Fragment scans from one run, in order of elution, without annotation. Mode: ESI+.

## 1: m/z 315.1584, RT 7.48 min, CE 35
60.9526 26
73.9391 26
104.1074 999
135.9940 25
142.1590 32
164.0260 28
184.0639 554
195.8499 26
210.1849 37
212.0948 41
217.7993 27
280.2633 72
297.2900 90

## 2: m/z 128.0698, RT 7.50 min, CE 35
60.0563 11
85.0515 121
86.0485 99
86.0548 144
128.0699 999

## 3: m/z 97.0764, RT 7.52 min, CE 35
56.0139 30
56.0503 52
68.0631 33
70.0658 61
73.9267 31
97.0765 999

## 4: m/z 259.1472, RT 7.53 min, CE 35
57.0705 487
76.9330 414
93.9965 434
121.1014 558
189.1640 621
212.9765 487
217.1584 859
231.1749 999

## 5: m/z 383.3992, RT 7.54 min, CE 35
73.9616 205
73.9732 174
73.9755 200
73.9869 203
102.1092 156
128.0924 157
165.1384 197
193.1331 705
206.0458 565
226.0588 999
252.0742 321
260.9502 172
339.0884 673
365.2058 234

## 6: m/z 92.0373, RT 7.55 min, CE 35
52.0189 999
65.0268 236
66.0219 125
92.0373 149

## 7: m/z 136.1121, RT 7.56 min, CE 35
121.0888 16
136.1121 999

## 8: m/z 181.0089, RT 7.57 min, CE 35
81.0339 9
104.9683 12
119.9916 191
120.9950 26
121.9982 13
134.9989 36
136.9942 11
138.9983 11
153.0094 52
158.0147 12
160.9941 13
162.9991 15
176.0253 31
181.0091 999

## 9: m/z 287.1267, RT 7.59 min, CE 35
73.9175 26
87.1172 30
104.1074 876
125.9179 21
127.0294 23
159.9900 21
169.0560 22
184.0638 999

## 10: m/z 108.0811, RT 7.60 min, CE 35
65.0279 11
108.0811 999

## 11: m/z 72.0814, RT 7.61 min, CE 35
55.0550 151
56.0503 7
57.0581 60
72.0814 999

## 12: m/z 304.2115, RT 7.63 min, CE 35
83.0861 21
91.0035 18
97.1016 88
106.1341 20
107.0861 21
113.0599 49
125.0964 92
154.0863 27
198.8019 19
209.2532 23
215.1278 999
256.2645 27
267.8727 19
304.2116 570

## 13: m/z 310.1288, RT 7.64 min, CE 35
86.0970 10
104.1074 272
127.0728 483
184.0638 999
310.1286 43

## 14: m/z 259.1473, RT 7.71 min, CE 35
57.0707 324
75.9066 279
76.9598 306
77.0910 302
81.8945 273
96.9687 302
101.0672 290
133.1011 363
212.9758 565
217.1585 866
221.2573 999
231.1743 521
235.9922 524
236.9978 383

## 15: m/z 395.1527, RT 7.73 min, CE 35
68.0377 21
73.9189 22
126.0878 20
127.0728 999
137.0458 516
186.0964 18
195.8997 17
218.8570 110
301.9955 25
354.0533 24
378.3471 23

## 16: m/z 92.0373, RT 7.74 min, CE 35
52.0190 999
65.0267 215
89.0171 69
92.0371 94

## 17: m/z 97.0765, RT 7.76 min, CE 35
56.0502 55
56.9487 28
69.0455 37
70.0659 38
93.9230 28
97.0765 999

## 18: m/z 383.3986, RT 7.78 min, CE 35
63.0711 234
63.0855 234
85.0851 225
118.8436 242
129.9434 220
193.1338 999
226.0594 401
226.9026 251
251.7419 216
313.1752 459
349.7870 260
365.2073 254
368.9952 225
372.0151 257

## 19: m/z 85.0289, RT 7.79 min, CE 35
57.0343 76
58.0659 36
68.0250 18
68.0502 12
85.0290 999

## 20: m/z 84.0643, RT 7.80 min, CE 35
54.3200 81
54.8739 86
56.0503 999
60.3433 78
63.2189 83
67.2938 94
68.3471 100
68.5432 102
71.2679 82
71.5010 76

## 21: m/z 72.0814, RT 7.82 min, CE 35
55.0550 149
56.0503 8
57.0581 59
72.0815 999

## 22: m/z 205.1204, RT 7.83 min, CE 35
60.0816 168
61.0849 84
85.0290 999
86.0323 693
144.1019 11
145.0496 99
145.1053 42
146.0529 168

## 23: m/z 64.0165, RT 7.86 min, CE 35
50.6354 557
54.0683 542
54.4378 547
56.4226 560
57.0419 558
60.2892 567
60.5983 585
64.0190 999

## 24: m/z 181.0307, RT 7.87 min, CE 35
56.9655 32
104.9683 67
116.9884 50
119.9917 999
120.9949 121
121.9982 85
134.9990 829
136.9942 66
138.9986 55
153.0095 987
158.0150 327
160.9941 69
162.9990 88
176.0255 493

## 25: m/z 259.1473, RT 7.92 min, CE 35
74.0346 112
96.0564 101
110.0530 114
123.9964 97
212.9763 409
213.1638 110
215.8974 999
217.1586 268
231.1740 258
235.9919 264
253.1478 97

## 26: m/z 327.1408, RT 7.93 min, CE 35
53.9026 15
59.0611 999
60.9100 17
122.0659 17
137.0463 19
241.8523 17
247.8689 16
284.8243 16
323.0417 19

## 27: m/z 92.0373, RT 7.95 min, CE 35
51.9380 61
52.0190 999
65.0267 243
66.0219 114
92.0373 97

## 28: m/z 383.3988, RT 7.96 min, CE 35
55.0032 178
81.1175 196
129.0693 201
137.8534 200
181.9299 206
193.1337 999
307.2577 237
365.2079 344

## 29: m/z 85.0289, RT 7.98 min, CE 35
57.0343 76
58.0659 42
68.0250 5
68.0502 20
85.0290 999

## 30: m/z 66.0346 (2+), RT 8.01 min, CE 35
56.2197 27
58.5345 29
66.0346 999
67.7700 34
69.4772 31
73.4150 36
84.7384 30
126.6103 30
132.3138 28

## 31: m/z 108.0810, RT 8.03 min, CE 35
54.0164 10
89.0596 10
108.0811 999

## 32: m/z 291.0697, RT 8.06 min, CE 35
159.0276 999
291.0695 200

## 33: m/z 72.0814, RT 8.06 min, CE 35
55.0550 137
56.0502 5
57.0581 54
72.0815 999

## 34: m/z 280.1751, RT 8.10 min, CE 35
76.8994 496
92.9217 467
101.8814 490
132.8228 423
149.0236 519
150.0266 555
226.9065 632
239.1393 919
242.0580 434
256.9528 999
256.9795 719

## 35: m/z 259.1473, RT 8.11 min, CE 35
62.9541 143
73.8901 150
73.9283 156
75.9184 167
76.8936 153
159.8099 145
171.1166 179
173.1324 186
212.9759 999
213.0176 240
217.1588 357
230.9023 281
231.1747 229
235.9923 651

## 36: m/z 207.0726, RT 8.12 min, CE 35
85.0291 375
86.0324 362
87.0332 383
100.0248 227
135.0502 208
140.0556 245
143.0191 278
143.0301 485
158.0659 348
161.0293 596
166.0346 204
179.0398 204
184.0447 999
202.0560 321

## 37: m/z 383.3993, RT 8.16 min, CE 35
74.0611 147
74.1050 189
109.9650 150
167.8373 168
170.9265 164
193.1337 660
194.9990 198
218.0652 999
298.2228 164
313.1755 315
325.3839 147
341.9446 162
350.9357 147
379.9981 175

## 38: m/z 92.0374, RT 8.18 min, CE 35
52.0190 999
53.0490 69
65.0267 247
67.0525 71
74.0755 65
92.0374 133

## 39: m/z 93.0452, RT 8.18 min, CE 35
66.0346 72
75.9955 14
93.0452 999

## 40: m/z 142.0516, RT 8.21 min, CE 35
72.9321 389
96.0527 465
96.0641 478
97.0352 343
122.0431 999
124.0474 862

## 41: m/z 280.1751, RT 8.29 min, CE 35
56.9604 286
61.9583 275
79.0830 270
85.0291 381
110.8761 315
150.0266 546
195.0541 279
218.1344 696
218.1472 999
233.9628 480
239.1390 538
256.9383 384
256.9806 354

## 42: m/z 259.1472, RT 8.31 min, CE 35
57.0707 108
64.9865 99
78.9609 99
96.0649 94
133.1008 93
175.1116 108
181.7785 91
212.9759 943
213.0184 235
216.0282 999
217.1583 230
231.1747 169
235.9919 892
257.0924 96

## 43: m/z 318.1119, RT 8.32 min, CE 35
219.0172 94
230.0333 135
248.0435 421
254.0330 283
268.0486 83
270.0636 182
272.0438 152
272.0801 180
288.0751 156
290.0903 636
294.9252 174
295.0956 737
313.1063 999
318.1118 265

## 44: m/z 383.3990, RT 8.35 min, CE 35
52.9484 230
57.9753 224
76.8731 242
84.8738 224
147.8098 249
153.9005 245
160.0358 244
193.1337 999
252.9929 267
307.3480 243
313.1768 386
380.0205 255

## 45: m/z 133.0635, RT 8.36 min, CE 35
72.0815 911
93.0579 553
109.9489 427
124.8537 469
125.0473 999

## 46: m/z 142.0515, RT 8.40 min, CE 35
73.9614 844
74.1029 742
118.9676 814
136.9965 999

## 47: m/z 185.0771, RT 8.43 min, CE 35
68.9775 267
70.9778 269
74.0122 261
74.0550 302
75.0336 280
98.0522 287
114.8595 268
123.0207 270
138.9941 609
157.0048 999
162.0613 556
180.0201 613
180.0716 402
185.0774 841

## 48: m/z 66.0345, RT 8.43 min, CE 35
54.5477 26
58.3562 26
59.3748 30
66.0345 999

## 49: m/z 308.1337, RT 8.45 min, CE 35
57.0599 151
60.9286 168
87.0446 398
127.9962 228
128.9534 233
133.9933 185
202.8678 190
205.2541 187
214.2511 196
214.9713 757
218.9052 999
240.9484 233
262.0614 219
263.7987 176

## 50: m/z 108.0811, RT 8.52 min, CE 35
50.6090 11
68.3845 11
74.2833 12
74.3418 12
77.5750 10
77.6339 11
79.1726 10
82.4240 14
85.3287 11
88.8080 12
93.5495 12
105.7198 11
108.0812 999

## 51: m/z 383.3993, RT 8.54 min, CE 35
193.1336 570
217.9629 999
252.2439 154
260.2025 185
301.9957 199

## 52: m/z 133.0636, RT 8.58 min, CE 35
66.9809 412
72.0813 999
87.1002 732
89.9899 399
91.0682 445
109.9490 433

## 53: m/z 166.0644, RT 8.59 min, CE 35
82.0144 121
100.0248 817
102.0223 765
118.0351 533
120.0144 291
120.0327 639
121.0650 139
123.0405 98
125.0380 143
138.0248 145
141.0509 83
143.0302 999
143.0484 166
161.0408 339

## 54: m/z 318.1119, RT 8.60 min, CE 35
201.0068 61
219.0175 108
230.0332 169
248.0437 500
254.0333 310
268.0494 88
270.0652 202
272.0436 114
272.0799 182
288.0751 182
290.0905 694
295.0960 785
313.1066 999
318.1124 275

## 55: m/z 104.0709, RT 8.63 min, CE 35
58.0659 999
104.0710 316

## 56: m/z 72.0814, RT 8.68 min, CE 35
53.0394 10
55.0550 425
56.0503 18
57.0581 115
72.0815 999

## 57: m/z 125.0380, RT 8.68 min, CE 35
79.0067 20
84.0120 108
84.0814 18
97.0766 20
100.0248 108
101.0256 20
102.0224 999
118.0352 86
120.0327 746
123.0406 18
125.0381 160

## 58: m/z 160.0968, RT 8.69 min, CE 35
88.0763 38
160.0969 999

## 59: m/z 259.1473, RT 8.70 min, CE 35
75.9193 86
130.0864 98
212.9761 999
213.1635 99
217.1588 303
231.1737 134
235.9922 855

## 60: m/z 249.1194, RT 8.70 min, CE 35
58.0659 918
61.9041 307
98.0590 262
137.9528 298
147.8158 301
160.1236 260
161.0964 581
162.0611 540
185.0771 999
203.0875 673
221.0170 306

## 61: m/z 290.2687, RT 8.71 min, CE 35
56.0503 74
58.0659 70
74.0609 83
88.0764 118
112.0103 68
132.0033 87
187.1172 80
196.9726 78
199.1159 78
219.7473 217
242.2481 259
246.0075 85
264.0160 119
290.2686 999

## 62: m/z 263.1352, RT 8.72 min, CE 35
60.0432 86
72.0816 200
74.0710 100
128.0556 143
130.0714 154
146.0666 115
158.0662 789
176.0766 132
181.0820 171
199.0928 707
217.1033 999
222.1085 451
236.9540 124
240.1196 217

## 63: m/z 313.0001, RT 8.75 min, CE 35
60.9137 105
91.0548 999
92.0078 101
134.9992 105
149.0232 248
161.0294 171
176.0253 215
193.1338 352
199.0417 165
211.0578 890
223.7753 118
229.0564 176
243.1478 115
276.7901 108

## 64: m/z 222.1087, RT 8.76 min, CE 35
72.0815 348
100.0249 114
128.0560 171
130.0716 117
146.0664 252
148.0817 125
150.0973 102
158.0664 999
176.0770 182
181.0823 139
199.0930 576
215.2174 269
217.1035 929
222.1099 264

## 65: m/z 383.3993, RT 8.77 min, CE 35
56.0167 103
84.8951 132
97.9947 127
124.9372 116
193.1338 363
213.0328 115
216.8917 999
230.9375 112
301.9767 215

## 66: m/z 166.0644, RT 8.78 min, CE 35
82.0144 149
84.0120 96
100.0248 824
102.0223 734
118.0352 568
120.0144 275
120.0327 574
121.0649 96
123.0405 84
125.0381 85
138.0249 102
143.0302 999
143.0484 130
161.0408 314

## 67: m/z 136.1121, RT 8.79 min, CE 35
121.0888 17
136.1121 999

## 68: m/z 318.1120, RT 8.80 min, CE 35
219.0171 122
230.0331 159
248.0438 431
254.0335 204
268.0484 106
270.0645 217
272.0435 111
272.0796 186
288.0753 190
290.0905 760
294.9246 109
295.0959 757
313.1065 999
318.1122 350

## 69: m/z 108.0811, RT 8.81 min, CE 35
61.0197 10
64.9234 10
108.0812 999

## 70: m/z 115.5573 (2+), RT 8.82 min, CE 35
55.0550 68
58.0659 19
61.0394 19
70.0659 114
72.0815 999
73.0848 59
74.0970 20
74.9382 60
92.9485 60
98.0968 73
110.9590 27
132.1674 19
133.9748 28
226.9076 21

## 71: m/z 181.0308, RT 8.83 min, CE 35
116.9886 51
134.9990 812
140.0045 13
146.0662 17
153.0095 999
155.0142 12
158.0150 343
158.0661 11
176.0255 536
181.0308 56

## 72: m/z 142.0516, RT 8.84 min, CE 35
68.9274 365
77.9292 361
82.9159 330
96.0529 413
124.0761 511
136.9965 999

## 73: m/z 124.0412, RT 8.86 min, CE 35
63.0071 43
64.0105 37
64.0149 37
65.0183 46
78.0261 15
82.0144 22
83.0151 126
83.0176 25
100.0248 212
100.9881 15
101.0254 999
118.0351 110
119.0356 639
124.0406 114

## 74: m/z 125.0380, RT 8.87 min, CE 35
60.9960 12
82.0143 16
84.0119 104
84.0814 16
97.0766 13
100.0248 104
101.0255 19
102.0223 999
118.0351 63
119.0356 21
120.0327 678
125.0381 121

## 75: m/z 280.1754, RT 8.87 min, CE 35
186.0464 161
204.0569 229
206.0723 129
212.9376 93
216.0570 132
218.2663 365
234.0674 935
239.1391 115
251.9809 227
252.0780 481
256.9406 99
256.9789 110
257.0510 193
257.0830 999

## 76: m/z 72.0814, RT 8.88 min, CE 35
53.0394 9
55.0550 274
56.0503 13
57.0581 83
72.0815 999

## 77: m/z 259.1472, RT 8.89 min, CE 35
57.0706 84
143.1855 83
145.8675 86
175.1118 136
212.9761 999
217.1585 147
231.1735 126
235.9920 808

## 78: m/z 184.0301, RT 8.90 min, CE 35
60.9512 61
104.1073 376
117.0510 66
118.0351 71
119.0192 70
119.9878 423
136.9964 85
137.9980 999
143.0034 128
156.0079 300
161.0138 302
161.0407 178
179.0237 124
179.0509 70

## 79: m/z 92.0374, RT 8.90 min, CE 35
51.1296 76
52.0190 999
52.6590 76
54.3551 78
56.1123 73
56.4481 76
61.1435 86
65.0267 155
65.6164 79
68.3600 74
70.1137 73
77.5904 77
77.5929 76
87.8070 75

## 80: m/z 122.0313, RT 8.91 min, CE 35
61.0114 999
62.0108 292
62.0147 951
62.0192 859
63.0186 308
63.0225 779
64.0264 59
64.0304 121
75.0270 44
76.0262 43
76.0303 162
79.0549 38
104.0250 76
122.0312 920

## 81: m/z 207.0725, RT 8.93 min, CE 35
100.0247 350
117.0398 128
118.0351 175
128.9534 125
133.0345 107
140.0554 152
143.0194 194
143.0301 768
158.0663 337
161.0294 625
161.0407 236
166.0461 228
184.0446 999
202.0551 204

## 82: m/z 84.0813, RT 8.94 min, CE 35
55.0550 9
56.0503 116
67.0550 17
84.0814 999

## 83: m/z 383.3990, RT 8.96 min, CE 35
51.0145 426
123.9586 393
145.9980 402
153.1791 390
193.1334 999
226.9157 619
365.1542 575
365.2459 485

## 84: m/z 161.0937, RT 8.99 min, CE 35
88.0762 751
89.0796 999

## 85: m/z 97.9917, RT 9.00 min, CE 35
56.9656 999
74.9761 15
81.0454 20
97.9919 12

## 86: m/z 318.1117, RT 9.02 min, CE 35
220.9349 128
230.0332 114
248.0437 493
254.0331 313
270.0636 173
272.0443 143
272.0797 222
286.0596 77
288.0749 195
290.0903 839
294.9254 84
295.0960 781
313.1066 999
318.1118 258

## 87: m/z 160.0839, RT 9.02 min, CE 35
88.0763 999
102.0551 133

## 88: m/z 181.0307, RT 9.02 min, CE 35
116.9887 47
134.9990 852
140.0044 17
153.0095 999
155.0139 13
158.0149 361
176.0255 526
181.0310 64

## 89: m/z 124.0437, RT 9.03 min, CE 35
63.0072 43
64.0106 34
64.0150 35
65.0183 25
78.0099 16
82.0144 19
83.0152 106
83.0177 22
100.0248 186
101.0254 999
102.0225 21
118.0352 129
119.0358 605
124.0409 104

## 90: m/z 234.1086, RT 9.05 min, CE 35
84.0814 145
112.0736 98
144.9930 362
160.0819 104
170.0663 999
186.0615 124
188.0767 227
193.0823 188
209.0772 320
211.0927 244
217.9615 114
227.0876 301
229.1034 488
234.1087 95

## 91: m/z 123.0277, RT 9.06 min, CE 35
61.0113 17
63.0072 168
64.0150 157
65.0228 16
77.0227 19
82.0144 324
100.0247 999
118.0351 402
123.0277 632

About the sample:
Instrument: Q Exactive
Study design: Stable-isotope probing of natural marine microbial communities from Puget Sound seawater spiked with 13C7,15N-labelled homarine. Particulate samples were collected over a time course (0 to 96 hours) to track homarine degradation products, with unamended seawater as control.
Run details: material: standard mix of compounds in water; run type: standard; method: HILIC positive mode DDA; chromatography: HILIC; SeQuant ZIC- pHILIC (150 x 2.1mm,5um); sample source: Standards
Data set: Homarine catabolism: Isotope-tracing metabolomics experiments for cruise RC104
